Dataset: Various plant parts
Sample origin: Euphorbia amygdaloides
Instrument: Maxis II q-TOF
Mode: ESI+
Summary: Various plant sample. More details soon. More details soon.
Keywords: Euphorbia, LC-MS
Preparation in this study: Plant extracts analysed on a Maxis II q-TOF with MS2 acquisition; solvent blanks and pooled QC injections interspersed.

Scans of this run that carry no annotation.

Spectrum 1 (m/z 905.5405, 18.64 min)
85.0627   1
105.0702   2
117.0895   3
135.1230   3
161.1333   2
177.1221   1
293.1610   2
429.3042   1
462.2092   2
490.3790   1
522.2214   11
549.2469   2
577.2393   6
595.2715   1
608.2694   12
609.2827   2
888.5169   2
905.5425   100

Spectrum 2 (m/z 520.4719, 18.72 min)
134.0581   6
215.1810   4
257.2262   31
275.2355   100
276.2399   13

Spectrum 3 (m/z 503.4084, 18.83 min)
145.0270   4
177.0539   100
178.0582   7
195.0652   96
196.0694   8
503.4086   26

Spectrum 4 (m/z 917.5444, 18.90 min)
529.2250   10
589.2442   100
590.2462   26
675.2824   19
676.2830   4
917.5419   69

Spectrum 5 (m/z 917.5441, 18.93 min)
529.2234   9
589.2448   100
590.2469   25
675.2800   17
676.2879   4
883.5367   4
917.5428   68

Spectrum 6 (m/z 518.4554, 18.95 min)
95.0848   4
97.1002   4
105.0334   63
111.1174   5
123.0442   21
141.1267   11
361.3826   6
379.3937   71
380.3964   13
501.4305   100
502.4334   22

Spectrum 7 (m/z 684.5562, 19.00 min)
125.0944   4
127.0759   10
151.1109   5
153.0900   6
191.1425   11
209.1535   100
210.1558   7

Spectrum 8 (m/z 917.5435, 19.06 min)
474.2101   1
529.2225   1
533.2165   2
534.2258   4
535.2253   1
561.2466   3
562.2642   2
589.2439   11
590.2487   2
607.2516   3
620.2650   19
621.2639   3
639.2477   1
649.2842   1
899.5383   2
900.5286   1
917.5436   100

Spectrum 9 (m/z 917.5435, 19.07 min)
506.2336   1
533.2206   3
534.2228   5
561.2504   3
562.2469   1
589.2445   11
590.2444   1
607.2516   2
619.2588   1
620.2595   19
620.3322   1
621.2668   5
649.2726   1
899.5275   1
900.5284   2
917.5438   100

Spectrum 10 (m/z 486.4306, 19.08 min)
109.1012   7
137.1325   8
149.1332   5
191.1801   10
219.2089   9
259.2437   5
409.3830   100
410.3857   18
469.4099   5

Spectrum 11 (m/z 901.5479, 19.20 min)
529.2209   5
589.2460   100
590.2511   24
883.5345   6
901.5431   18

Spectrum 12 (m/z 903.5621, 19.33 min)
95.0474   1
175.1326   1
221.1603   1
520.2418   1
548.2613   1
589.2573   1
590.2399   3
592.2612   2
593.2645   1
593.3005   1
594.2708   1
624.2531   2
625.2672   7
626.2604   1
675.3174   8
676.3210   3
885.5788   1
903.5601   100

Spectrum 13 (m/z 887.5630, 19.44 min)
83.0841   2
149.1406   1
549.2383   5
577.2402   1
608.2780   1
609.2499   28
610.2523   2
611.2480   5
887.5623   100

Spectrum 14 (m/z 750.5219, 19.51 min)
88.0758   100
99.0803   4
175.1353   6
607.3961   8
663.4492   54
664.4512   15
750.5235   66

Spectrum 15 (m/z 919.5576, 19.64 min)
109.0983   1
121.1014   2
187.1493   1
259.2019   2
261.2203   4
452.4813   2
578.2841   6
590.2481   2
591.2493   2
595.4702   10
596.4714   4
622.2753   7
623.4979   12
624.5087   9
901.5380   3
902.5367   1
902.7327   1
919.5527   100

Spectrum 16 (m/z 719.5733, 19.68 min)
109.1027   16
110.0714   9
135.0790   13
147.1277   10
175.1294   13
183.0357   14
198.1313   8
201.1620   8
203.1720   10
217.1945   17
283.2074   41
295.2096   8
295.2292   8
455.3559   9
473.3530   11
577.5222   100
683.5528   13
684.5618   21

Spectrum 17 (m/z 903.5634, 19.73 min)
296.1703   1
460.2367   1
492.2553   1
515.2449   1
519.2342   2
520.2467   9
521.2467   2
533.2568   3
548.2803   1
575.2680   7
593.2733   5
605.2793   2
606.2826   15
607.2883   4
635.2836   2
885.5596   2
886.5579   2
903.5636   100

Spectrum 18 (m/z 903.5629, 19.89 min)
117.0918   2
123.1129   2
515.2595   2
532.2548   5
575.2693   12
576.2671   6
576.3283   2
593.2521   3
624.2821   3
625.2547   10
626.2654   2
635.2923   3
661.3079   4
662.3040   2
885.5519   3
886.5392   2
886.5886   2
903.5654   100

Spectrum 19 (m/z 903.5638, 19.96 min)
460.2258   1
492.2510   2
515.2443   1
519.2357   3
520.2463   8
521.2504   1
547.2700   1
548.2804   2
575.2646   4
576.2664   1
593.2774   1
605.2763   1
606.2838   16
607.2849   4
635.2858   1
885.5414   1
886.5644   1
903.5646   100

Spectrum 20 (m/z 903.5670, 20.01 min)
492.2499   1
515.2459   1
519.2390   1
520.2458   6
521.2537   1
548.2783   1
575.2658   3
576.2706   1
593.2706   1
605.2710   1
606.2830   10
607.2871   3
635.2811   1
885.5453   1
886.5519   1
903.5676   100

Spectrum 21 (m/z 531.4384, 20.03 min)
145.0287   5
177.0539   100
195.0658   87
196.0692   5
531.4397   13

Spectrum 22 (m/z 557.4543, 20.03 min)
145.0270   7
177.0549   100
178.0584   7
195.0646   66
557.4559   10
